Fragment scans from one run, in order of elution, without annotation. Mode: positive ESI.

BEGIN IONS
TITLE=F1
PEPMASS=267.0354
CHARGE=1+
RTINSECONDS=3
73.0474 100
75.0267 3
91.0579 88
114.0737 2
192.9827 2
210.9909 2
211.0277 5
225.0430 7
227.0223 11
229.0016 34
240.9464 3
247.0127 5
248.9895 4
250.9690 4
251.0035 7
252.9832 25
265.0199 23
267.0351 22
END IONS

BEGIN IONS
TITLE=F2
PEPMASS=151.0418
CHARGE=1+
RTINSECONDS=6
69.0577 41
75.0442 45
81.0705 51
93.0548 55
95.0859 78
100.9361 78
109.1013 67
110.0796 39
151.0418 100
END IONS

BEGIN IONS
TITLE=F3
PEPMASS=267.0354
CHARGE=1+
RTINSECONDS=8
59.0318 2
73.0474 100
91.0579 96
114.0735 3
192.9828 3
210.9909 3
211.0273 6
225.0419 6
227.0224 11
229.0017 36
240.9467 5
247.0127 6
248.9897 4
250.9664 5
251.0026 6
252.9834 27
265.0197 23
267.0350 24
END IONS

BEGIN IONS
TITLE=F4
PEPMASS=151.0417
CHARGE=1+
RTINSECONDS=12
75.0268 30
93.0370 48
93.0550 33
95.0858 47
100.9360 48
107.0857 30
109.0652 34
109.1015 53
123.0794 33
127.1123 26
151.0422 100
END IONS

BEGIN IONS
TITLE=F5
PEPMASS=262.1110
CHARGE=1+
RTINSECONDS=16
73.0475 49
91.0579 43
170.2113 3
220.2458 8
221.0839 11
239.0951 100
END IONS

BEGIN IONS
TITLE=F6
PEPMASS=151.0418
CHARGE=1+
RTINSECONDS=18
81.9454 51
89.0792 22
105.0697 33
116.9663 43
117.9661 100
123.9641 46
128.0189 38
133.0658 28
140.9821 45
151.0390 36
END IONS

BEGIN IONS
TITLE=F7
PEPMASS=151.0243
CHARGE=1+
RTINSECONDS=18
81.9457 29
89.9035 18
95.0857 46
100.0243 37
109.0288 18
109.1014 29
116.9665 36
117.9661 53
118.0350 20
128.0192 38
140.9832 30
151.0240 100
END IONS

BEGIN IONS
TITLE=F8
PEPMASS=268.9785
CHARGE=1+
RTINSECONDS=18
70.0749 4
74.0852 5
74.9244 4
76.9331 4
121.1287 5
189.9671 5
268.9783 100
END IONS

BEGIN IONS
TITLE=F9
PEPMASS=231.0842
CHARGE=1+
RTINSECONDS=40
58.0659 1
70.0658 2
71.0499 1
72.0815 3
74.0607 1
96.9222 3
126.0553 1
130.0866 2
146.0819 1
172.1115 1
186.1283 3
188.1441 1
199.0577 1
202.1228 2
204.1382 1
213.1263 1
214.1232 3
231.0842 100
END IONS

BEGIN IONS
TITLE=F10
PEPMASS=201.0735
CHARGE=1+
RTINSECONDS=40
70.0658 6
75.0175 1
80.9484 20
82.9454 31
128.1432 2
141.0480 4
186.0345 6
186.1001 6
201.0732 100
END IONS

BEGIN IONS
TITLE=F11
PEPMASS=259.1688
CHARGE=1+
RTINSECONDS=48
57.0705 4
70.0658 3
74.0970 100
86.0605 5
98.0605 3
110.0602 3
140.0706 3
146.0809 2
151.0865 2
184.0842 23
185.0922 4
199.1082 4
212.0786 5
213.0873 10
216.7878 6
223.1081 6
241.1185 2
244.1054 35
END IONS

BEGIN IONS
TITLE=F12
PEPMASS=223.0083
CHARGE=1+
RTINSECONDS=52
73.0473 3
75.9587 2
91.0577 3
116.9662 5
130.9824 3
152.9663 16
163.0867 2
166.9816 6
170.9766 28
172.9910 3
180.9983 3
184.9917 3
190.9817 10
205.0985 9
207.0324 2
208.9924 100
211.0078 3
223.0085 9
END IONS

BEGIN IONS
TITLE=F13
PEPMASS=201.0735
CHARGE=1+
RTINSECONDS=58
70.0657 7
70.9179 4
86.0974 8
95.0498 7
113.0594 6
113.9634 5
130.9826 5
140.1068 7
144.9975 8
155.9747 10
177.9560 12
190.9854 10
192.9649 5
201.0725 100
END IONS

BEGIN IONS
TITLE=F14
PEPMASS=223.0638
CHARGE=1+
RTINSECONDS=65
84.8694 11
91.0578 19
120.0805 30
136.0749 15
177.1020 49
179.0814 33
179.1187 13
205.0607 49
205.0970 100
206.0909 18
207.0321 22
209.0125 31
220.9385 20
END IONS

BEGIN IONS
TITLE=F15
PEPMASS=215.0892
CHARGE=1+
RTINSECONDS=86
70.0659 11
72.0812 8
74.0968 18
83.0861 7
84.0447 8
86.0968 8
113.9639 8
116.9666 11
118.9431 6
151.0758 8
156.9972 16
159.9698 7
168.0347 16
170.0966 12
197.0711 9
198.1134 7
200.0619 11
215.0865 100
END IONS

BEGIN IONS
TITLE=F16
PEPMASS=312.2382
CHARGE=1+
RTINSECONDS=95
57.0706 4
74.0971 100
84.0451 3
102.0556 3
128.0709 2
133.1016 3
136.0759 3
161.0956 2
192.1013 3
206.0816 3
235.1065 3
238.1444 5
248.0925 3
252.1239 2
266.1049 4
294.1003 3
294.1381 3
294.1723 4
END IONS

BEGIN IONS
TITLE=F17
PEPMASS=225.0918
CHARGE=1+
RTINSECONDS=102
75.0269 100
95.0859 2
109.0652 2
119.0857 2
137.0597 4
139.0866 2
151.0739 4
165.1023 4
177.0892 6
179.0690 3
180.1024 3
197.0611 6
207.1129 6
225.0913 82
END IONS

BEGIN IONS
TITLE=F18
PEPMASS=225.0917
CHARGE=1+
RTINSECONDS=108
75.0269 100
91.0547 5
137.0595 3
151.0739 3
177.0878 5
179.0704 3
197.0604 6
207.0404 3
207.1143 4
225.0918 69
END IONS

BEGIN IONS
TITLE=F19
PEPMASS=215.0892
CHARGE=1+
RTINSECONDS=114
55.0549 6
69.0342 6
70.0658 5
74.0970 11
81.0705 5
84.0814 16
86.0970 5
90.9482 7
95.0497 8
109.0649 6
111.0439 5
125.0599 6
155.0828 6
159.0803 5
169.1016 8
170.0811 5
187.1110 5
215.0881 100
END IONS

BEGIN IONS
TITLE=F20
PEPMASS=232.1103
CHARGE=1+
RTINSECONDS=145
70.0658 4
84.0449 2
158.0733 100
172.0871 9
200.0814 2
232.1097 29
END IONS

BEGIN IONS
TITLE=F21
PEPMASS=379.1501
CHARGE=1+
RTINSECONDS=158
74.0971 79
159.0800 40
199.1115 44
201.0910 54
213.0911 62
218.7592 57
227.1075 49
273.1161 42
297.1129 46
301.1145 45
315.1270 56
319.1240 42
333.0989 38
333.1412 50
347.1221 52
347.1638 43
361.1385 100
361.1805 38
END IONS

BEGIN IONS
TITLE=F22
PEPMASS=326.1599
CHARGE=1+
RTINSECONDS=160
74.0970 46
88.0399 43
95.0859 24
119.0858 17
126.0552 18
140.0706 16
175.1115 35
202.1227 35
203.1068 34
208.1190 47
220.1328 23
248.1283 44
250.1295 31
266.1388 25
280.1556 69
308.1137 25
308.1508 29
326.1553 100
END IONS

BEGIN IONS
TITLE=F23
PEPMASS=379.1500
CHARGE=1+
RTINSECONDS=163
74.0972 57
159.0811 23
173.0960 25
185.0961 24
213.0921 27
215.1066 22
227.1076 25
229.0862 24
273.1161 20
287.0966 32
297.1120 21
315.1280 34
319.1274 21
329.1118 23
333.1415 23
347.1194 51
361.1353 59
379.1462 100
END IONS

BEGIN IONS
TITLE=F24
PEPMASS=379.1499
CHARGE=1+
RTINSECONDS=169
74.0968 24
159.0808 22
185.0958 21
199.1114 21
201.0906 20
213.0908 22
227.1065 25
241.0860 23
273.1146 24
287.1291 22
301.1149 29
315.1265 32
319.1248 24
333.1392 26
347.1214 29
347.1626 23
361.1368 49
379.1444 100
END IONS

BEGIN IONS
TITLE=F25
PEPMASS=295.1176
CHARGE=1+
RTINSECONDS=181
119.0857 67
133.1013 62
145.1015 56
147.0803 76
159.0809 54
161.0600 48
161.0960 77
163.0755 51
165.0670 70
175.0747 72
185.0968 48
189.0896 100
203.1076 70
231.1003 81
249.1148 70
263.1027 51
263.1399 64
277.1147 86
END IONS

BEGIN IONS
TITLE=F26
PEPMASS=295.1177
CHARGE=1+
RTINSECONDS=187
107.0862 38
109.0654 38
119.0855 48
124.0759 56
133.1011 46
147.0802 60
154.0867 44
161.0962 62
175.0754 67
189.0909 64
203.0692 56
203.1038 47
217.0837 44
231.1004 54
235.1067 67
250.1076 57
263.1029 100
277.1133 48
END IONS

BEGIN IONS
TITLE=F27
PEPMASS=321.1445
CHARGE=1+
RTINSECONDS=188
143.0862 20
145.1013 18
157.1012 20
159.0800 22
159.1171 16
173.0964 23
187.0754 24
187.1117 17
201.0908 24
215.1072 17
229.0834 21
229.1201 19
261.1203 24
275.1327 18
289.1188 33
289.1554 19
303.1309 33
321.1429 100
END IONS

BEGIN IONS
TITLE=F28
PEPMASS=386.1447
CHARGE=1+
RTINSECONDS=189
57.0706 8
70.0658 4
74.0971 100
119.0858 5
173.0958 4
177.0535 4
190.1586 6
203.1064 4
215.1065 4
217.0867 4
219.1913 10
247.0958 4
262.1090 4
305.1012 6
305.1380 5
308.1116 5
333.0957 5
351.1047 5
END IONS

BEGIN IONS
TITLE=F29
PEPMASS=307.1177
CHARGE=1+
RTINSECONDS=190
131.0857 47
145.1014 60
147.0805 47
157.1013 46
159.0799 72
173.0952 69
187.0751 50
187.1117 49
201.0898 88
215.1049 59
243.1040 64
247.1020 51
248.1287 75
261.1173 81
275.1014 53
275.1394 86
289.1148 100
289.1541 51
END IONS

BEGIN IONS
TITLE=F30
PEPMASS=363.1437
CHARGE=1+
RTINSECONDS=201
74.0971 97
143.0854 53
157.1011 73
159.0805 53
173.0965 57
185.0961 51
201.0908 61
211.1121 55
229.0866 53
243.1028 78
257.0818 64
257.1146 72
299.1304 55
303.1327 66
317.1444 53
331.1263 72
331.1665 59
345.1415 100
END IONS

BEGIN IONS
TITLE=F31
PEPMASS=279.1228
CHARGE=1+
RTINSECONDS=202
119.0857 46
131.0858 55
145.1010 77
147.0802 48
159.0806 79
159.1168 48
163.0751 55
173.0966 100
187.0752 48
187.1114 55
191.0691 54
191.1060 57
201.0900 47
205.0862 49
215.1053 72
219.1031 65
233.1143 82
261.1168 50
END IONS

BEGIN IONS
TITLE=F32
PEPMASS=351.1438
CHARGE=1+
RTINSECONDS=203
74.0969 38
159.0804 38
164.0709 60
173.0966 45
175.0752 40
185.0961 40
189.0906 36
199.0757 36
201.0913 40
213.0916 36
215.1071 41
259.1036 62
287.1311 50
291.1316 45
301.1164 38
305.1437 40
319.1284 100
333.1404 68
END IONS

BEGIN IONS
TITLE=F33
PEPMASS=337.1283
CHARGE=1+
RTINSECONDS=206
157.1009 58
159.0811 63
161.0950 61
173.0959 76
175.0752 57
185.0970 75
189.0912 80
203.1057 81
213.0904 68
217.0823 64
231.1021 83
245.1159 59
259.0996 64
273.1127 100
277.1143 84
291.1256 76
305.1118 95
319.1224 91
END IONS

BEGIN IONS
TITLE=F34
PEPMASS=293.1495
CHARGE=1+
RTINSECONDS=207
69.0707 22
72.0814 39
145.1009 23
159.0807 30
159.1170 23
173.0963 33
176.0939 22
187.0755 29
187.1114 24
201.0895 24
205.0835 22
229.1225 22
234.1130 21
247.0973 26
258.1118 20
275.0954 21
275.1371 42
293.1485 100
END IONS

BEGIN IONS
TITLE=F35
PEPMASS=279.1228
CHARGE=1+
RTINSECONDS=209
105.0701 65
131.0857 56
133.1016 53
145.0652 59
145.1014 74
147.0809 55
159.0806 77
173.0963 100
177.0907 54
187.1116 65
191.0686 59
191.1047 64
205.0840 56
215.1065 70
219.0639 61
219.0997 78
233.1149 71
261.1164 53
END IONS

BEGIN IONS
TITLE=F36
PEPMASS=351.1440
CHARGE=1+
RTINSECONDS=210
147.0804 55
157.1014 64
159.0809 52
164.0707 100
185.0952 55
187.1115 47
189.0908 58
199.0746 51
213.0913 51
227.1066 59
231.0999 56
245.1168 57
273.1162 59
287.1290 56
291.1304 55
305.1414 60
319.1285 70
333.1417 76
END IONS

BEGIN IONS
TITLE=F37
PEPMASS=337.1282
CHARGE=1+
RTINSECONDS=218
119.0861 60
159.0800 69
161.0960 69
173.0961 72
175.0746 62
185.0957 63
189.0903 86
203.1061 83
213.0907 77
217.0849 73
218.1594 60
231.1002 100
245.1182 87
259.0995 61
273.1130 89
277.1160 87
291.1267 65
319.1192 88
END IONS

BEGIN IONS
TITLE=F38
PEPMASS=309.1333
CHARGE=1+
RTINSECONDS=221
135.0803 56
145.1013 55
147.0806 72
159.0800 64
161.0959 78
173.0957 67
175.0752 89
175.1119 72
189.0903 99
203.0704 82
203.1055 100
217.0844 66
231.1036 59
245.1177 79
263.1272 55
273.1123 55
277.1174 94
291.1276 87
END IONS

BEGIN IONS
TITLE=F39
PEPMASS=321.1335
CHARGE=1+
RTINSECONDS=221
143.0858 54
145.1016 57
157.1010 60
159.0803 52
173.0965 78
187.0756 76
187.1115 86
201.0898 73
215.0704 57
215.1056 73
229.1251 58
243.0986 53
257.1188 55
261.1177 64
275.1302 70
289.1172 57
289.1548 100
303.1283 62
END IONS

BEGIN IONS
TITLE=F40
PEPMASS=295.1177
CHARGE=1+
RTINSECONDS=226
105.0706 44
119.0857 53
145.1012 45
147.0806 58
159.0807 36
161.0600 41
161.0961 77
171.0806 38
175.0746 76
175.1116 51
189.0911 100
203.1057 74
217.0850 59
231.1013 67
235.0974 49
249.1131 49
263.1040 82
277.0807 86
END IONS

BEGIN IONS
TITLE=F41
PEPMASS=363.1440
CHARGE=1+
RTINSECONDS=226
74.0970 30
157.1012 29
185.0959 29
187.0750 28
197.0969 31
201.0904 30
211.1121 26
215.1063 27
229.0861 26
229.1221 36
243.1023 30
257.1187 31
271.1342 35
285.1148 28
299.1312 31
317.1413 36
331.1287 32
363.1485 100
END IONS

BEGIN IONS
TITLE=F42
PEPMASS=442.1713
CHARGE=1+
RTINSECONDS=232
57.0705 10
71.0501 2
74.0970 100
86.0969 3
97.0286 2
99.0445 3
101.0600 3
169.1012 2
201.0916 2
231.1013 3
287.0940 3
301.1071 4
303.3233 4
315.1225 4
318.1369 3
343.1154 3
347.1109 3
407.1331 3
END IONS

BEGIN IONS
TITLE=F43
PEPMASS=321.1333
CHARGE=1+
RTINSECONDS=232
143.0853 51
145.1016 61
157.1007 62
159.0808 52
171.1167 50
173.0960 70
187.0754 65
187.1118 78
201.0902 83
215.1064 100
229.0852 66
229.1212 61
243.1033 61
261.0801 49
261.1192 68
275.1303 57
289.1175 63
303.1282 71
END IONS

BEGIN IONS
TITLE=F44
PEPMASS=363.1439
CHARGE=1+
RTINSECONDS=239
74.0971 83
157.1010 63
183.1168 62
185.0961 60
197.0964 68
201.0914 85
211.1118 60
215.1057 70
229.1218 65
239.1061 63
243.1001 61
257.1156 62
271.1335 68
285.1144 65
299.1272 71
303.1288 100
317.1388 60
345.1378 91
END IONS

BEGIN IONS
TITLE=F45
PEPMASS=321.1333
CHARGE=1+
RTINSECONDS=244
145.1012 49
157.1010 39
159.0803 57
159.1176 38
173.0961 71
187.0751 47
187.1116 48
201.0906 77
215.0699 37
215.1063 78
229.1215 55
243.1027 45
257.1181 42
261.1164 56
275.1291 46
289.1166 45
303.1269 57
321.1378 100
END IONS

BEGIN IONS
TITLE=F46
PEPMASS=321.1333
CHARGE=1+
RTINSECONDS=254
145.1012 49
157.1012 59
159.0803 85
173.0960 88
187.0748 55
187.1116 70
189.0904 54
197.0964 53
201.0909 81
215.1061 100
229.1217 55
243.1027 58
257.1176 55
261.1148 54
275.1292 58
279.1344 70
289.1157 65
303.1263 80
END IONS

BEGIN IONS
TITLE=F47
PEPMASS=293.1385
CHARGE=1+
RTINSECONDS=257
119.0859 54
145.1012 76
159.0808 81
159.1168 61
173.0962 93
177.0908 51
187.0753 65
187.1118 100
201.0914 66
201.1273 48
205.0852 60
215.1067 59
219.0998 51
229.1223 51
233.0783 72
233.1145 57
247.1313 61
275.1322 57
END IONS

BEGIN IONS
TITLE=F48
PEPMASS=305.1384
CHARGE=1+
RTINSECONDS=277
143.0853 54
157.1009 52
171.0807 46
171.1173 62
173.0963 49
185.0961 56
189.0910 38
199.0761 44
199.1120 70
213.0903 40
217.0853 54
217.1219 49
227.1066 44
241.1226 39
245.0791 45
245.1189 57
259.1334 69
305.1422 100
END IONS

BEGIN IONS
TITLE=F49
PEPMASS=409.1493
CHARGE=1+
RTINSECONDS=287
74.0970 40
83.0497 27
159.0805 22
175.0756 24
199.1110 27
201.0911 27
211.1120 21
213.0914 24
215.1075 27
225.0918 29
227.1064 22
229.1224 22
243.1015 28
257.1177 27
271.0971 24
285.1128 32
299.1277 22
409.1477 100
END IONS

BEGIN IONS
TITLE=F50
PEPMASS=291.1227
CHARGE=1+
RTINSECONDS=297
143.0855 44
145.1013 44
157.1015 57
159.0802 41
161.0961 39
171.0804 49
171.1162 42
175.0751 41
185.0962 65
189.0910 48
199.1114 47
203.1061 69
213.0909 55
217.0853 52
217.1216 39
231.0998 71
245.1164 52
291.1263 100
END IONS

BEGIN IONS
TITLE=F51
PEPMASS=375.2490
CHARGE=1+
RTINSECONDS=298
57.0706 10
74.0971 100
185.0962 4
211.1125 4
213.0905 4
227.1081 6
241.0943 6
241.1227 4
255.1043 4
255.1386 4
269.0880 4
269.1180 5
269.1538 5
283.1028 4
297.1129 5
301.1131 6
315.1253 7
329.1382 4
END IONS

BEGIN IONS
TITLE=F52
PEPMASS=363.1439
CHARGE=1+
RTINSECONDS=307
157.1011 38
171.1170 38
185.0959 36
197.0968 37
199.1118 36
201.0910 35
211.1112 47
215.1068 51
225.0902 36
229.1222 49
239.1071 48
243.1015 43
243.1368 35
257.1171 49
285.1125 49
303.1231 36
317.1387 38
363.1412 100
END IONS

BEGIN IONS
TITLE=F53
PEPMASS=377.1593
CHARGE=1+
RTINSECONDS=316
74.0971 35
157.1013 36
171.1161 35
197.0973 37
199.1116 42
211.1111 44
215.1057 40
229.0861 36
229.1222 45
239.1070 38
253.1218 42
257.1176 45
271.1325 54
285.1482 35
299.1279 54
317.1396 35
331.1540 38
377.1641 100
END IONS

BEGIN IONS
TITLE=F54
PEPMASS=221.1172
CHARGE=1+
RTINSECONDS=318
85.0290 27
95.0859 27
105.0703 33
119.0857 41
121.0651 44
133.0649 29
133.1014 47
137.0962 74
147.0805 34
147.1169 24
161.0598 45
161.0961 78
163.0753 44
175.0757 25
175.1119 47
179.1068 32
203.1066 41
221.1160 100
END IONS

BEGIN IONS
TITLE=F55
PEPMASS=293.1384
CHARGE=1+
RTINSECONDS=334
145.1011 65
159.0804 87
159.1170 65
161.0964 54
173.0961 100
182.1179 63
187.0752 61
187.1117 96
201.0909 59
205.0856 59
205.1218 55
215.1071 93
219.1000 48
229.1224 51
233.0782 56
233.1169 92
247.1330 55
293.1416 88
END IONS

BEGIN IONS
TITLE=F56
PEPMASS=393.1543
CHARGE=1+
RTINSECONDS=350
74.0972 33
109.0654 30
123.0805 30
159.0803 31
173.0969 31
185.0965 33
213.0914 32
227.1064 43
229.1226 29
231.1007 29
241.1211 35
255.1015 43
269.1165 48
273.1118 35
287.1282 31
301.1434 29
315.1220 45
393.1523 100
END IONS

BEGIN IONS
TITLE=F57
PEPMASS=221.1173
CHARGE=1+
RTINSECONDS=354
105.0702 52
107.0860 17
119.0858 61
133.0650 38
133.1013 68
137.0600 16
147.0806 43
147.1169 38
161.0598 67
161.0961 90
161.1322 18
175.0755 22
175.1117 66
179.1069 23
189.0908 18
193.1217 22
203.1067 39
221.1161 100
END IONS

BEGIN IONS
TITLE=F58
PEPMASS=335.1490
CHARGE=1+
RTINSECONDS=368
143.1181 69
157.1011 52
159.0804 42
173.0963 60
187.0758 45
187.1120 59
201.0914 52
201.1274 52
215.0705 42
215.1068 77
229.0856 42
229.1228 62
243.1013 43
243.1381 48
257.1178 69
275.1284 64
289.1434 49
335.1478 100
END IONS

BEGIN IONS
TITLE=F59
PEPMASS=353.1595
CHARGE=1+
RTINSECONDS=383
83.0497 15
107.0858 15
145.1007 15
159.0811 17
163.0748 17
173.0960 22
187.1119 19
201.0913 24
215.1064 32
219.1041 20
229.1217 16
233.0799 17
233.1149 15
247.1333 15
261.1130 16
275.1284 19
321.1331 15
353.1574 100
END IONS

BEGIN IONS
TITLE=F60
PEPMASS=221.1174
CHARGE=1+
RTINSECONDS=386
105.0703 48
119.0858 73
133.0649 42
133.1013 68
143.0855 27
147.0805 52
147.1169 32
151.0751 24
161.0597 62
161.0961 100
161.1322 27
175.0756 26
175.1118 41
179.0704 24
189.0913 25
203.0705 24
203.1058 24
221.1153 75
END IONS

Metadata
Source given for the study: environmental samples
MS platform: Q Exactive HF
Study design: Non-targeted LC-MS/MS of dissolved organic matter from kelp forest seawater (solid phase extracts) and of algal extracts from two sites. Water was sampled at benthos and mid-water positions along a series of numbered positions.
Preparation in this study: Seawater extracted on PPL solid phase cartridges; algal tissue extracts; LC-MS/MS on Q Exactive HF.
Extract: PPL solid phase extraction
Setting: kelp forest site 2
Material: seawater dissolved organic matter
Water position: Mid_water
Project: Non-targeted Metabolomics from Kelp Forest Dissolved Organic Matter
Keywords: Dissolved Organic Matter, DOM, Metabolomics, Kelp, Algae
